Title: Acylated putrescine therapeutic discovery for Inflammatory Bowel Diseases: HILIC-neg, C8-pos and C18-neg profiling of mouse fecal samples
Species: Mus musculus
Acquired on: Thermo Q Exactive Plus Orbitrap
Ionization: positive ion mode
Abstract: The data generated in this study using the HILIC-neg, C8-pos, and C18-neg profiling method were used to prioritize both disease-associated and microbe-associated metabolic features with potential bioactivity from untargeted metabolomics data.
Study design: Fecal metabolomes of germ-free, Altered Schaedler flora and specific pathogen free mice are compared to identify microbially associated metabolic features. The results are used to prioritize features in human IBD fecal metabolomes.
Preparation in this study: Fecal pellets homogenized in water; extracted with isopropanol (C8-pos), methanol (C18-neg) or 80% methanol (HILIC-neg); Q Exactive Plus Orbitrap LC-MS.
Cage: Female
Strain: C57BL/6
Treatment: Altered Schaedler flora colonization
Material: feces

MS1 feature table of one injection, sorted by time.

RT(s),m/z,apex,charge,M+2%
507,518.457,3.0e5,-,-
507,965.618,2.2e5,-,-
508,585.693,3.0e5,-,-
508,837.284,3.6e5,-,-
508,708.464,3.4e5,1,-
508,547.492,2.0e5,-,-
508,574.186,7.6e5,1,-
508,632.722,7.3e5,-,-
508,632.973,4.9e5,-,-
508,764.523,2.4e5,1,-
509,759.904,1.1e6,-,-
509,573.935,6.9e5,1,-
509,837.618,5.5e5,1,-
509,822.608,4.6e5,3,-
509,680.253,3.9e5,-,-
509,838.287,2.3e5,-,-
509,759.235,1.1e6,1,-
509,585.192,5.6e5,-,-
509,621.465,4.7e5,2,-
509,395.367,2.2e5,-,-
509,633.475,1.9e5,-,-
509,717.591,1.9e5,1,-
509,633.224,3.4e5,-,-
509,828.553,2.3e5,1,-
510,537.395,7.3e5,-,-
510,610.709,7.0e5,-,-
510,680.001,2.6e5,1,-
510,680.754,2.3e5,-,-
510,532.440,1.0e6,1,-
510,621.715,6.7e5,2,-
510,610.960,5.3e5,-,-
510,546.456,3.2e5,1,-
510,871.306,2.8e5,-,-
510,298.199,2.1e5,-,-
510,886.651,2.0e5,-,-
511,865.529,9.3e5,-,-
511,574.437,7.2e5,-,-
511,515.413,5.1e5,1,-
511,658.490,5.0e5,-,-
511,398.762,4.0e5,2,-
511,854.576,3.7e5,1,-
511,680.506,3.4e5,-,-
511,538.399,2.8e5,-,-
511,871.975,2.7e5,-,-
511,822.458,2.1e5,1,-
511,800.474,2.0e5,-,-
511,463.451,1.9e5,-,-
511,610.458,5.1e5,-,-
511,796.526,4.8e5,1,-
511,696.651,4.4e5,1,16
511,669.496,4.0e5,-,-
511,781.054,2.9e5,-,-
511,842.522,2.6e5,-,-
511,713.655,2.0e5,-,-
511,808.267,7.2e5,1,-
511,760.486,3.8e5,1,-
512,866.533,4.7e5,1,-
512,669.246,4.5e5,2,-
512,562.518,8.8e5,1,-
512,540.536,8.6e5,1,-
512,599.703,7.7e5,-,-
512,872.540,4.4e5,1,-
512,611.211,3.0e5,-,-
512,889.529,2.9e5,1,-
512,692.559,2.7e5,1,-
513,648.497,5.5e5,1,-
513,807.933,4.7e5,1,-
513,599.954,4.6e5,-,-
513,764.558,3.6e5,1,-
513,578.522,2.6e5,-,-
513,740.522,5.6e5,1,-
513,668.995,3.7e5,-,-
513,733.578,2.1e5,-,-
513,586.519,2.0e5,-,-
513,599.450,3.6e5,-,-
513,658.741,3.4e5,-,-
513,410.762,2.1e5,-,-
513,717.027,2.0e5,-,-
513,586.439,6.5e5,1,-
513,793.592,6.4e5,3,-
513,588.445,6.2e5,-,-
513,577.520,5.7e5,-,-
513,722.512,2.3e5,-,-
513,706.020,2.0e5,-,-
514,728.620,3.6e5,1,-
514,871.641,3.4e5,-,-
514,856.631,3.0e5,3,-
514,587.465,1.1e6,1,-
514,766.560,4.0e5,1,-
514,600.204,3.0e5,-,-
514,538.520,5.7e5,1,-
514,793.257,5.3e5,-,-
514,647.484,5.1e5,-,-
514,657.989,3.9e5,-,-
514,599.467,3.1e5,1,-
514,594.510,2.4e5,-,-
514,582.510,6.9e5,1,-
514,658.240,5.1e5,-,-
514,615.499,3.5e5,1,-
514,695.264,1.9e5,-,-
515,779.586,4.3e5,-,-
515,842.290,4.2e5,3,-
515,647.734,2.9e5,-,-
515,777.549,2.8e5,1,-
515,636.477,4.6e5,-,-
515,584.562,1.9e5,1,-
515,623.387,2.4e5,-,-
515,705.769,2.3e5,-,-
515,705.523,2.2e5,1,-
515,601.496,2.0e5,1,-
516,778.583,8.9e5,3,-
516,588.947,6.9e5,-,-
516,647.233,6.3e5,1,-
516,636.226,6.0e5,2,-
516,646.982,4.7e5,1,-
516,709.524,3.4e5,1,-
516,694.763,3.0e5,-,-
516,694.512,2.4e5,2,-
516,827.615,4.5e5,-,-
516,841.955,3.1e5,1,-
516,537.536,6.2e5,1,-
516,635.975,4.8e5,-,-
516,794.260,3.2e5,-,-
516,704.523,2.9e5,-,-
516,857.300,2.8e5,-,-
516,752.560,2.4e5,1,-
516,832.586,2.3e5,1,-
516,588.696,7.4e5,-,-
517,684.258,2.4e5,-,-
517,779.920,2.1e5,-,-
517,684.007,2.9e5,-,-
517,941.618,2.3e5,1,-
517,589.198,3.4e5,-,-
517,683.506,2.1e5,1,-
517,905.664,2.0e5,-,-
517,624.969,4.6e5,-,-
518,827.949,3.8e5,-,-
518,683.756,3.5e5,-,-
518,672.499,3.3e5,-,-
518,673.251,2.2e5,-,-
518,625.220,5.7e5,2,-
518,625.470,5.0e5,-,-
518,614.464,4.1e5,-,-
518,827.281,3.5e5,1,-
519,812.605,2.9e5,-,-
519,578.515,2.1e5,1,-
519,614.213,5.5e5,-,-
519,409.383,3.5e5,1,-
520,748.528,3.3e5,-,-
520,754.635,2.0e5,1,-
520,724.528,1.9e5,1,-
520,874.555,5.4e5,1,-
520,812.939,4.8e5,1,-
520,718.575,4.5e5,1,-
520,891.546,3.4e5,1,-
520,561.488,2.7e5,-,-
520,411.770,2.2e5,2,-
520,822.542,1.9e5,-,-
520,661.994,4.4e5,-,-
520,830.568,2.4e5,1,-
520,875.978,1.9e5,3,-
520,672.750,4.6e5,-,-
520,661.743,4.2e5,2,-
520,824.540,2.0e5,1,-
521,613.963,4.2e5,-,-
521,757.555,3.9e5,-,-
521,813.273,3.9e5,-,-
521,880.592,4.7e5,1,18
521,603.535,4.1e5,-,-
521,661.493,3.5e5,1,-
521,674.512,2.8e5,1,-
521,766.538,4.3e5,1,-
521,798.264,8.5e5,3,-
521,756.552,8.0e5,-,-
521,716.559,2.1e5,1,-
522,673.001,4.0e5,-,-
522,604.538,2.0e5,-,-
522,709.775,1.9e5,-,-
522,812.626,1.1e6,1,16
522,790.641,9.0e5,1,15
522,602.956,6.6e5,-,-
522,650.486,4.1e5,1,-
522,904.592,9.5e5,-,-
522,797.929,7.8e5,-,-
522,887.566,3.1e5,1,-
522,614.715,2.3e5,-,-
522,861.303,1.9e5,3,-
523,603.458,5.3e5,-,-
523,603.207,8.0e5,2,-
523,627.535,6.2e5,1,-
523,905.595,5.3e5,-,-
523,650.737,4.6e5,2,-
523,523.472,2.6e5,1,-
523,687.010,2.3e5,-,-
523,735.540,2.0e5,1,-
523,383.367,8.1e5,1,-
523,798.933,3.7e5,-,-
523,698.267,3.2e5,2,-
523,909.548,3.0e5,1,-
523,707.559,2.9e5,1,-
